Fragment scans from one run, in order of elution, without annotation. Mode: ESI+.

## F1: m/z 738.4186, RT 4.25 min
# M/Z|Int.
379.2269|0.15
378.2272|1.00
362.2060|0.04
361.1996|0.26
360.2122|0.03
344.1953|0.08
343.1898|0.67
329.1758|0.03
316.1991|0.04
315.1946|0.47
311.1658|0.04
283.1688|0.04
247.0970|0.07
233.0816|0.07
223.0611|0.18
219.0647|0.10
211.0598|0.03
207.0659|0.03
191.0318|0.03

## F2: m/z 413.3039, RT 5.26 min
# M/Z|Int.
413.3011|1.00
396.2911|0.18
395.2950|0.20
355.2574|0.13
349.2921|0.12
241.1570|0.17
215.1463|0.12
207.1339|0.14
193.1568|0.26
175.1447|0.20
171.1141|0.15
159.1155|0.26
149.1331|0.17
149.0931|0.13
133.0991|0.22
125.0977|0.12
119.0854|0.21
109.1036|0.14
107.0880|0.21
105.0705|0.13
97.0655|0.13
95.0851|0.11

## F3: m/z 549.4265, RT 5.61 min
# M/Z|Int.
549.4268|1.00
260.2306|0.09
250.1864|0.12
231.1744|0.10
222.1249|0.09
213.1486|0.09
207.1074|0.17
205.1198|0.09
197.1368|0.17
177.0895|0.08
173.1332|0.09
161.0983|0.09
151.0760|0.09
145.1052|0.17
143.0920|0.08
137.1158|0.09
125.0584|0.20
107.0822|0.10
95.0877|0.11
95.0489|0.10
83.0861|0.09
83.0480|0.12

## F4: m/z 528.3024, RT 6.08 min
# M/Z|Int.
528.3024|1.00
497.3120|0.03
495.2787|0.08
494.2942|0.08
493.2848|0.09
492.2954|0.03
477.2842|0.03
477.2505|0.03
451.2397|0.04
409.2343|0.03
396.2201|0.23
395.2183|0.45
328.1653|0.05
327.1575|0.19
326.1822|0.03
325.1711|0.03
261.1433|0.06
243.0973|0.07
159.1150|0.04
135.1142|0.03
109.1005|0.04
88.0746|0.03

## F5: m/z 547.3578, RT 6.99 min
# M/Z|Int.
547.3592|1.00
515.3323|0.07
447.2568|0.05
443.2748|0.04
431.2783|0.05
431.2712|0.05
428.3193|0.03
415.2898|0.04
405.2592|0.03
347.2139|0.03
346.2098|0.05
345.1912|0.03
291.1885|0.03
249.1382|0.03
248.1360|0.03
245.1516|0.04
175.1436|0.03
159.1171|0.03
159.0878|0.03
137.0648|0.03
125.0957|0.04
105.0725|0.03

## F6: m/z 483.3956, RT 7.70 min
# M/Z|Int.
483.3953|1.00
465.3825|0.01
456.3789|0.02
438.3746|0.01
285.2426|0.01
109.0630|0.01
81.0701|0.01

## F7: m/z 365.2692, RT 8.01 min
# M/Z|Int.
347.2576|0.72
335.2555|0.56
329.2481|0.72
307.2589|0.75
231.2088|0.65
223.1539|0.38
203.1754|0.44
199.1544|0.41
191.1455|0.70
173.1335|1.00
165.1287|0.54
159.1180|0.94
155.1057|0.64
154.1296|0.40
149.1339|0.39
147.1158|0.91
127.1107|0.89
121.1023|0.66
109.0995|0.55
107.0858|0.39
95.0823|0.41
93.0697|0.51

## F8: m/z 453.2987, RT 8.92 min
# M/Z|Int.
453.2959|1.00
435.3287|0.18
435.2854|0.32
418.3325|0.30
417.3369|0.37
395.2524|0.20
177.1647|0.36
175.1409|0.20
167.0725|0.24
165.0893|0.31
163.1452|0.25
163.0685|0.19
151.0787|0.19
145.0986|0.20
135.1152|0.28
133.0999|0.21
123.1180|0.22
121.1008|0.22
109.1013|0.33
105.0660|0.22
95.0871|0.27
93.0697|0.40

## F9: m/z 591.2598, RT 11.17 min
# M/Z|Int.
591.2579|1.00
532.2427|0.01
531.2378|0.02
402.2129|0.01
309.2509|0.01
285.2518|0.01
203.0892|0.01
159.1168|0.01
123.1130|0.01
123.0900|0.01
109.1003|0.01

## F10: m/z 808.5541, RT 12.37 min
# M/Z|Int.
755.5074|0.04
612.4707|0.20
611.4678|1.00
593.4571|0.11
351.2512|0.04
336.2602|0.07
335.2572|0.55
334.2459|0.05
333.2413|0.47
331.2250|0.05
261.2210|0.10
259.2058|0.27
241.1919|0.07
173.1310|0.04
161.1323|0.05
159.1154|0.05
149.1332|0.05
147.1151|0.09
135.1172|0.05
133.1021|0.04
121.1023|0.05
109.1014|0.03

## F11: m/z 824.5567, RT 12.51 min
# M/Z|Int.
824.5543|0.14
627.4606|0.05
612.4709|0.25
611.4692|0.92
609.4518|0.13
593.4559|0.07
569.4205|0.18
530.3919|0.06
529.3902|0.25
489.3568|0.13
349.2369|0.19
336.2609|0.12
335.2591|1.00
333.2423|0.27
309.2048|0.06
275.2001|0.14
269.1744|0.06
261.2212|0.13
259.2060|0.19
257.1898|0.07
241.1941|0.05
159.1166|0.05

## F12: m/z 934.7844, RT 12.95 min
# M/Z|Int.
477.4137|0.03
476.4103|0.17
442.3763|0.20
441.3732|1.00
423.3625|0.02
237.1853|0.02
235.1689|0.08
219.2097|0.03
205.1953|0.11

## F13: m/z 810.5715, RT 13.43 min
# M/Z|Int.
757.5261|0.03
614.4857|0.32
613.4826|1.00
596.4731|0.03
595.4727|0.09
338.2803|0.04
337.2739|0.29
336.2633|0.03
335.2574|0.13
334.2433|0.03
333.2409|0.27
261.2203|0.07
260.2082|0.04
259.2049|0.28
241.1939|0.05
175.1467|0.02
161.1311|0.04
159.1152|0.02
149.1329|0.03
147.1174|0.04
109.1008|0.02
93.0697|0.02

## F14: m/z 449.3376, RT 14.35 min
# M/Z|Int.
433.3678|0.79
432.3511|0.64
431.3784|0.81
431.3508|1.00
414.3806|0.86
413.3360|0.68
403.3571|0.64
395.3376|0.39
321.1903|0.40
271.2443|0.41
269.1987|0.35
206.1943|0.36
205.2001|0.37
177.0603|0.58
171.1133|0.55
167.0692|0.36
151.0757|0.79
147.1125|0.73
117.0739|0.42
109.1034|0.97
93.0698|0.45
71.0872|0.43

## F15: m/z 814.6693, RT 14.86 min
# M/Z|Int.
417.3587|0.04
416.3535|0.19
400.3298|0.14
399.3275|1.00

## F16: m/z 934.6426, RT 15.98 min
# M/Z|Int.
934.6439|0.61
806.4990|0.06
805.4944|0.17
750.4350|0.21
749.4318|1.00
732.4249|0.05
731.4191|0.15
694.3685|0.14
693.3682|0.47
675.3551|0.08
639.4266|0.10
638.3074|0.07
637.3043|0.30
619.2926|0.05
583.3660|0.10
582.2437|0.04
581.2404|0.16
528.3078|0.09
527.3037|0.42
471.2404|0.23
415.1775|0.15
219.1753|0.06

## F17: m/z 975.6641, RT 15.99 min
# M/Z|Int.
975.6644|1.00
377.2441|0.06
336.2594|0.07
285.1363|0.05
261.2325|0.05
245.2311|0.06
227.1815|0.08
205.1288|0.05
199.1289|0.05
197.0809|0.11
187.0606|0.05
185.1351|0.11
171.1202|0.05
161.1339|0.05
149.1341|0.07
145.0967|0.05
145.0512|0.05
135.0869|0.07
125.0944|0.05
109.1006|0.09
95.0859|0.05
81.0698|0.13

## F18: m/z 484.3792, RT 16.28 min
# M/Z|Int.
450.3470|0.22
449.3436|1.00
424.3668|0.03
423.3652|0.04
267.1396|0.02
225.0914|0.07
199.0754|0.18
191.1791|0.03
187.0755|0.17
111.1169|0.03
97.1007|0.02

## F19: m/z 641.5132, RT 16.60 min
# M/Z|Int.
641.5099|1.00
623.4976|0.21
591.4965|0.19
363.2929|0.25
335.2526|0.21
314.2808|0.18
311.2567|0.29
309.2433|0.21
293.2120|0.17
287.2329|0.21
259.2182|0.24
255.2137|0.15
177.1673|0.20
173.1304|0.20
161.1320|0.17
149.1352|0.36
147.1158|0.15
133.1026|0.16
121.1002|0.25
110.1071|0.17
105.0675|0.17
95.0856|0.20

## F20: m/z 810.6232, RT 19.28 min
# M/Z|Int.
810.6216|0.11
793.5899|0.10
596.4733|0.03
595.4774|0.18
517.3848|0.06
516.3759|0.18
515.3729|1.00
261.2180|0.11
181.1215|0.09
175.1385|0.04
163.1122|0.03
161.1309|0.04
151.0766|0.06
149.1315|0.04
147.1194|0.04
145.1034|0.03
135.1183|0.08
121.1013|0.04
109.1024|0.04
107.0856|0.04
95.0862|0.07
81.0697|0.05

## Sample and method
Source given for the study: eudicotyledons
Instrument: Maxis II q-TOF
Preparation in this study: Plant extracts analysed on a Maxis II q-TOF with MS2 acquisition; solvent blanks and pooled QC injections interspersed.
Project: Various plant parts
